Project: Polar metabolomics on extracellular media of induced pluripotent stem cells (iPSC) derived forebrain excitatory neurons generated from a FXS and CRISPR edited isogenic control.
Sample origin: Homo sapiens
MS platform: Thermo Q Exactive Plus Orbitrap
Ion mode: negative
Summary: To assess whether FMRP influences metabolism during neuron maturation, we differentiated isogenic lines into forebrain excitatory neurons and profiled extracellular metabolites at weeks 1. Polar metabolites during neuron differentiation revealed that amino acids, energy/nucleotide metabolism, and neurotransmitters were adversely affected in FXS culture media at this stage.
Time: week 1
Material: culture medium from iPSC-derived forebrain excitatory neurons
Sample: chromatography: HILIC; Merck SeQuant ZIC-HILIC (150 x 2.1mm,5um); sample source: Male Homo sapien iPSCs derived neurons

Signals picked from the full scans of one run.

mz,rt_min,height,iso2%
134.046,2.00,2.9e5,-
236.096,2.01,3.5e5,13
118.040,2.03,1.3e6,-
91.029,2.05,1.5e6,-
199.170,2.05,7.3e5,-
82.040,2.07,9.9e5,-
76.003,2.07,3.5e5,-
420.069,2.10,3.4e5,-
78.955,2.10,2.8e5,-
78.956,2.10,2.5e5,-
468.129,2.12,4.8e8,4
937.267,2.12,2.1e7,11
134.046,2.12,2.7e6,-
117.033,2.12,1.1e6,-
174.980,2.12,9.9e5,-
104.143,2.12,9.2e5,-
78.958,2.12,8.0e5,-
171.138,2.12,4.7e5,-
87.041,2.12,4.0e5,-
87.042,2.12,3.9e5,-
499.110,2.12,8.9e5,-
233.561,2.12,6.5e5,-
500.118,2.12,6.0e5,-
157.122,2.14,1.8e6,-
87.044,2.14,1.6e6,-
143.106,2.14,4.2e5,-
552.113,2.14,2.9e5,-
468.445,2.15,2.7e5,-
131.035,2.21,1.7e6,-
93.033,2.21,6.3e5,-
143.107,2.24,1.1e7,-
568.055,2.26,3.4e5,-
83.024,2.28,3.1e6,-
82.040,2.28,8.2e5,-
234.113,2.29,8.1e5,-
107.035,2.31,7.1e6,-
132.056,2.31,3.2e6,-
109.040,2.31,2.7e6,-
91.029,2.31,1.9e6,-
204.089,2.31,1.9e6,-
120.056,2.31,1.4e6,-
82.028,2.31,1.3e6,-
130.040,2.31,1.3e6,-
133.051,2.31,1.1e6,-
136.051,2.31,9.1e5,-
147.067,2.31,7.7e5,-
114.018,2.31,3.6e5,-
185.083,2.31,3.3e5,-
242.176,2.34,7.5e5,-
200.129,2.36,3.0e5,-
307.134,2.38,3.6e6,4
129.091,2.38,7.7e5,-
867.226,2.40,6.6e5,11
398.087,2.41,2.7e7,2
797.184,2.43,5.5e5,-
207.012,2.43,3.1e5,-
285.126,2.46,6.0e5,-
129.055,2.48,1.2e7,-
115.075,2.48,8.3e5,-
160.896,2.50,3.7e6,-
162.893,2.50,3.6e6,-
164.890,2.50,1.2e6,-
93.033,2.50,5.7e5,-
486.140,2.50,3.0e5,-
166.053,2.52,1.0e6,-
224.894,2.55,5.3e5,-
116.906,2.57,2.3e7,101
120.900,2.57,8.1e6,12
160.896,2.57,6.6e6,98
164.890,2.57,2.3e6,-
135.044,2.57,1.5e6,-
222.897,2.57,5.4e5,-
166.887,2.57,2.8e5,-
135.044,2.64,1.6e6,-
797.183,2.64,1.2e6,9
498.013,2.64,3.7e5,7
398.087,2.65,2.5e7,2
80.964,2.67,4.4e5,-
106.040,2.69,1.1e7,-
136.051,2.69,7.7e5,-
93.033,2.71,5.6e5,-
420.069,2.71,3.5e5,-
106.040,2.83,1.0e7,-
107.035,2.83,5.7e6,-
132.056,2.83,3.1e6,-
115.039,2.91,7.9e5,-
93.033,2.95,6.1e5,-
132.056,2.98,2.8e6,-
222.099,3.00,7.4e5,-
194.104,3.03,5.3e5,-
101.060,3.07,2.8e5,-
132.056,3.10,2.9e6,-
118.040,3.10,1.1e6,-
106.040,3.15,1.3e7,-
126.935,3.15,4.4e6,-
128.932,3.15,2.9e6,-
136.051,3.15,8.4e5,-
82.945,3.17,3.0e6,-
84.942,3.17,2.1e6,-
130.040,3.17,1.3e6,-
121.028,3.17,3.3e5,-
86.939,3.17,3.1e5,-
135.011,3.19,9.9e5,-
93.033,3.19,5.7e5,-
127.938,3.22,4.2e5,-
132.056,3.24,2.3e6,-
353.049,3.27,6.9e6,4
126.935,3.29,3.3e7,-
128.932,3.29,2.2e7,17
82.945,3.31,1.3e7,68
86.939,3.31,1.6e6,-
134.046,3.31,9.7e5,-
121.040,3.31,5.7e5,-
188.092,3.39,4.0e5,-
106.040,3.41,9.6e6,-
118.903,3.41,3.2e5,-
339.113,3.43,3.4e5,-
106.040,3.53,1.3e7,-
107.035,3.53,6.8e6,-
132.056,3.53,3.3e6,-
87.044,3.53,3.0e6,-
145.051,3.53,2.9e6,-
130.040,3.53,1.2e6,-
166.053,3.53,1.1e6,-
105.045,3.53,1.1e6,-
136.051,3.53,9.7e5,-
90.008,3.53,8.1e5,-
134.046,3.55,8.5e5,-
468.129,3.56,8.5e5,-
87.044,3.65,5.5e6,-
88.047,3.70,3.0e5,-
109.039,3.75,2.7e6,-
120.056,3.75,1.3e6,-
130.040,3.75,1.2e6,-
92.024,3.75,1.0e6,-
136.051,3.75,8.8e5,-
137.035,3.75,8.5e5,-
99.019,3.75,5.4e5,-
93.045,3.75,3.0e5,-
117.020,3.75,2.8e5,-
133.991,3.75,2.7e5,-
87.044,3.80,5.6e6,-
150.055,3.82,6.3e5,-
168.066,3.84,2.8e6,-
92.024,3.92,1.3e6,-
174.076,3.92,9.6e5,-
82.040,3.92,8.6e5,-
94.003,3.92,3.0e5,-
166.053,4.06,1.2e6,-
94.979,4.08,7.7e5,-
134.046,4.08,6.9e5,-
106.040,4.18,1.0e7,-
93.033,4.23,5.9e5,-
468.129,4.23,5.6e5,-
92.974,4.30,4.8e6,-
87.007,4.35,2.1e6,-
134.046,4.38,7.3e5,-
220.101,4.38,2.9e6,4
94.971,4.40,2.3e6,-
92.974,4.42,6.2e6,-
106.040,4.50,1.1e7,-
166.053,4.50,1.0e6,-
106.040,4.62,1.1e7,-
218.103,4.62,1.8e6,-
166.053,4.62,1.1e6,-
82.953,4.69,4.1e5,-
468.130,4.71,2.9e5,-
166.053,4.74,1.1e6,-
147.044,4.83,6.5e5,-
166.053,4.88,9.2e5,-
110.035,4.88,5.5e5,-
95.024,4.88,4.9e5,-
164.071,4.91,6.4e7,-
106.040,4.91,1.3e7,-
107.035,4.91,7.0e6,-
132.056,4.91,3.4e6,-
131.035,4.91,1.8e6,-
118.040,4.91,1.4e6,-
148.051,4.91,1.2e6,-
130.040,4.91,1.2e6,-
133.051,4.91,1.1e6,28
122.035,4.91,1.0e6,-
136.051,4.91,1.0e6,-
105.045,4.91,1.0e6,75
90.008,4.91,8.3e5,-
147.067,4.91,7.5e5,-
201.078,4.91,3.0e5,-
117.020,4.91,2.5e5,-
214.073,4.93,3.9e5,-
196.062,4.93,3.4e5,-
135.067,4.93,2.9e5,-
164.078,4.95,3.6e5,-
351.133,4.98,1.1e6,-
468.129,4.98,4.5e5,-
164.071,5.00,9.0e7,-
147.044,5.00,4.4e6,-
326.125,5.00,1.6e6,2
237.124,5.00,1.2e6,-
169.097,5.00,6.2e5,-
170.091,5.00,5.1e5,-
